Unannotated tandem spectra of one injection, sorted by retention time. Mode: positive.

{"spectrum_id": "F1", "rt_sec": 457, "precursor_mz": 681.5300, "peak_list": [[664.4567, 999], [608.3950, 405], [607.3910, 61], [552.3322, 260], [551.3276, 73], [496.2701, 172], [495.2665, 90], [440.2068, 45]]}

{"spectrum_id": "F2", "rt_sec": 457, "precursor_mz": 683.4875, "peak_list": [[683.4896, 207], [666.4631, 999], [665.4588, 66], [610.3998, 234], [609.3981, 93], [554.3412, 123], [553.3361, 71], [498.2745, 74], [497.2732, 80]]}

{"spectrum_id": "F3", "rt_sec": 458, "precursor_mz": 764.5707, "peak_list": [[764.5695, 999], [663.4496, 275], [607.3899, 68], [579.5347, 32], [551.3325, 50], [495.2687, 27], [102.1287, 101], [101.1090, 14]]}

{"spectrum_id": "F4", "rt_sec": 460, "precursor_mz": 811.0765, "peak_list": [[752.5865, 168], [751.5802, 999], [751.5141, 59], [670.6034, 114], [670.5751, 137], [669.6104, 67], [669.5798, 114], [649.6338, 88], [648.6254, 137], [630.6247, 141], [628.6161, 97], [628.5764, 43], [627.6315, 60], [627.5875, 554], [626.5914, 63], [626.5661, 42], [605.5573, 43], [184.0712, 411]]}

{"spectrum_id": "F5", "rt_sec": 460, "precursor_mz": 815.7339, "peak_list": [[813.0824, 55], [797.6783, 102], [186.0777, 142], [185.0763, 376], [184.0731, 999]]}

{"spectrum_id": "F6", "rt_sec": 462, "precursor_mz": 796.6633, "peak_list": [[778.6482, 999], [737.5274, 54], [655.5649, 448], [634.6200, 52], [616.6014, 380], [598.5950, 97], [250.2527, 154], [184.0733, 43]]}

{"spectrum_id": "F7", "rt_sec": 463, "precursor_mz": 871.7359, "peak_list": [[871.7477, 117], [813.6807, 999], [686.6215, 45], [184.0728, 135]]}

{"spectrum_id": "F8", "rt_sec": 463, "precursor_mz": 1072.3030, "peak_list": [[1072.3058, 999], [1068.8739, 10], [1037.2666, 95], [1021.2072, 9], [815.2375, 6], [681.4698, 6], [665.4951, 7], [664.4590, 19], [577.1234, 12], [519.1381, 13], [503.1089, 40], [445.1168, 91], [429.0892, 83], [415.0326, 8], [371.1014, 126], [355.0692, 122], [341.0214, 40], [297.0840, 8], [281.0491, 37], [267.0045, 13], [223.0651, 12], [221.0806, 9]]}

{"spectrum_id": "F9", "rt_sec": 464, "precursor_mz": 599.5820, "peak_list": [[582.5157, 95], [564.5065, 999], [340.2927, 205], [339.2892, 150], [328.2927, 77], [327.2902, 57], [326.2769, 82], [325.2733, 72], [314.2768, 102], [313.2737, 100], [312.2602, 46], [311.2567, 42], [300.2612, 162], [299.2571, 167]]}

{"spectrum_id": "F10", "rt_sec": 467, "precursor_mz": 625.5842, "peak_list": [[608.5307, 131], [590.5225, 999], [340.2934, 387], [339.2893, 275], [326.2769, 313], [325.2736, 278]]}

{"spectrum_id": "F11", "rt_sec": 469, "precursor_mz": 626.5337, "peak_list": [[609.5362, 98], [591.5241, 999], [590.5197, 46], [341.2946, 184], [340.2924, 250], [339.2889, 121], [327.2813, 156], [326.2768, 191], [325.2734, 108]]}

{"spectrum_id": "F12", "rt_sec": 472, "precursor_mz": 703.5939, "peak_list": [[703.5897, 999], [667.5174, 40], [405.2547, 8], [313.2733, 12], [184.0725, 85], [59.0637, 102]]}

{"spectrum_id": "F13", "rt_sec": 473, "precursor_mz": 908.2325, "peak_list": [[908.2325, 999], [905.3655, 14], [850.6776, 22], [848.6248, 10], [630.5253, 8], [630.5038, 13], [629.5103, 20], [521.1187, 9], [519.1316, 30], [490.3585, 48], [445.1174, 125], [430.3344, 9], [429.0846, 86], [371.0999, 179], [355.0681, 156], [341.0173, 54], [297.0838, 11], [281.0489, 41], [266.9970, 16], [207.0339, 9], [147.0672, 9]]}

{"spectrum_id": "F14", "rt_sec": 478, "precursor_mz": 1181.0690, "peak_list": [[1181.0692, 113], [859.1545, 70], [612.5531, 999], [595.5278, 99], [586.5391, 360], [577.5165, 373], [569.5048, 45], [551.5043, 265], [339.2918, 174], [313.2735, 245]]}

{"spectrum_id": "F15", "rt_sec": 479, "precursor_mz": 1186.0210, "peak_list": [[1186.0170, 374], [617.5085, 999], [591.4961, 324]]}

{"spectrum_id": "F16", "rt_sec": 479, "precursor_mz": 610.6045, "peak_list": [[593.5221, 82], [577.5151, 89], [575.5033, 999], [341.3070, 151], [339.2878, 605], [337.2685, 83], [313.2725, 229], [311.2580, 398]]}

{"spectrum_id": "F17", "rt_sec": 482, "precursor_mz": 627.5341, "peak_list": [[610.5559, 57], [592.5387, 999], [345.2986, 41], [341.3069, 60], [340.2937, 293], [339.2903, 545], [328.2939, 262], [327.2889, 303]]}

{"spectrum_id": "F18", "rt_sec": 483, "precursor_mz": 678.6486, "peak_list": [[678.6447, 999], [667.5125, 13], [661.5640, 78], [661.5110, 37], [661.4688, 20], [661.4384, 15], [660.6266, 21], [643.5527, 103], [602.5820, 28], [580.5340, 37], [379.3190, 26], [379.2929, 20], [378.3026, 23], [377.3094, 21], [341.2938, 19], [340.2934, 48], [339.2858, 31], [337.2717, 11], [326.2851, 18], [198.0814, 23], [197.0800, 18], [59.0623, 58]]}

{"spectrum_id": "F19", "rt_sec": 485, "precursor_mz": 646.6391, "peak_list": [[628.6013, 999], [610.5914, 155], [342.3073, 41], [280.2627, 79], [264.2672, 41], [262.2523, 433], [250.2518, 43]]}

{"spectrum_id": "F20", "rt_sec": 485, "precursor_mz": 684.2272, "peak_list": [[429.0902, 999], [400.9873, 72], [355.0691, 470], [341.0180, 610], [295.1016, 49], [281.0529, 110], [266.9995, 84], [221.0845, 181], [207.0323, 97], [147.0647, 53]]}

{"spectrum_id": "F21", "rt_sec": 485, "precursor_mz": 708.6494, "peak_list": [[708.6470, 999], [690.5141, 23], [663.4801, 19], [663.4411, 49], [648.5034, 33], [607.3884, 39], [551.3288, 35], [495.2538, 38], [322.2054, 20], [88.1132, 431], [88.0773, 40]]}

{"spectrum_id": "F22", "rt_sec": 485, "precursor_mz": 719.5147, "peak_list": [[719.5148, 999], [659.4901, 403], [578.5266, 24], [377.2350, 25], [321.2094, 254]]}

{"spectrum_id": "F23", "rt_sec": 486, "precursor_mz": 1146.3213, "peak_list": [[1146.3254, 999], [1111.2937, 120], [1095.2512, 11], [889.2521, 5], [836.1794, 19], [835.6733, 27], [835.1743, 6], [741.2057, 8], [651.1616, 5], [577.1325, 7], [519.1325, 19], [503.1104, 26], [445.1178, 78], [429.0852, 94], [371.1023, 107], [355.0699, 110], [341.0183, 36], [297.0772, 8], [281.0526, 34], [266.9993, 14], [223.0610, 6], [221.0816, 8]]}

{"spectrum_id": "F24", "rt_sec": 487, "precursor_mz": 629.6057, "peak_list": [[629.5981, 999], [612.5517, 14], [611.5967, 62], [599.5958, 14], [594.5399, 146], [592.5380, 9], [342.2958, 19], [341.2924, 31], [340.2907, 26], [339.2864, 8], [330.2997, 15], [329.2944, 28], [328.2869, 20], [327.2898, 9], [281.2657, 10], [280.2624, 14], [265.2702, 10], [264.2679, 11], [263.2555, 101], [262.2520, 139], [251.2540, 8], [250.2546, 10]]}

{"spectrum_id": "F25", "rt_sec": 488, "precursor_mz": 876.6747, "peak_list": [[876.6762, 999], [818.7175, 22], [818.6672, 100], [817.6877, 7], [817.6058, 33], [817.5695, 10], [816.5936, 8], [735.6255, 91], [605.5441, 13], [603.5378, 53], [577.5150, 171], [449.3973, 7], [184.0729, 52]]}

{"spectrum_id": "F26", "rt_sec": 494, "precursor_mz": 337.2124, "peak_list": [[337.2150, 534], [59.0640, 999]]}

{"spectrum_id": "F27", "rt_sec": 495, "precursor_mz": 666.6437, "peak_list": [[649.5679, 181], [648.6261, 53], [631.5554, 999], [367.3089, 63], [366.3094, 65], [365.3011, 47], [341.2975, 84], [340.2925, 111], [339.2882, 63], [314.2760, 43]]}

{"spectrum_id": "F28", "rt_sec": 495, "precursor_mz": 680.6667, "peak_list": [[663.4507, 999], [607.3881, 303], [551.3265, 225], [495.2667, 174], [439.2036, 44]]}

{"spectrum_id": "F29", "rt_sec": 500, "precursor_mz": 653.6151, "peak_list": [[636.5627, 57], [618.5533, 999], [354.3066, 111], [353.3041, 96], [340.2929, 116], [339.2879, 106]]}

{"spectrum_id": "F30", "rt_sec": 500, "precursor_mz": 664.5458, "peak_list": [[647.5616, 254], [629.5500, 554], [365.3057, 45], [363.2901, 345], [341.3051, 999], [339.2905, 68], [289.2532, 263], [271.2428, 155], [205.1956, 60]]}

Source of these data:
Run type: pooled QC
Method: positive mode QTOF lipidomics
Title: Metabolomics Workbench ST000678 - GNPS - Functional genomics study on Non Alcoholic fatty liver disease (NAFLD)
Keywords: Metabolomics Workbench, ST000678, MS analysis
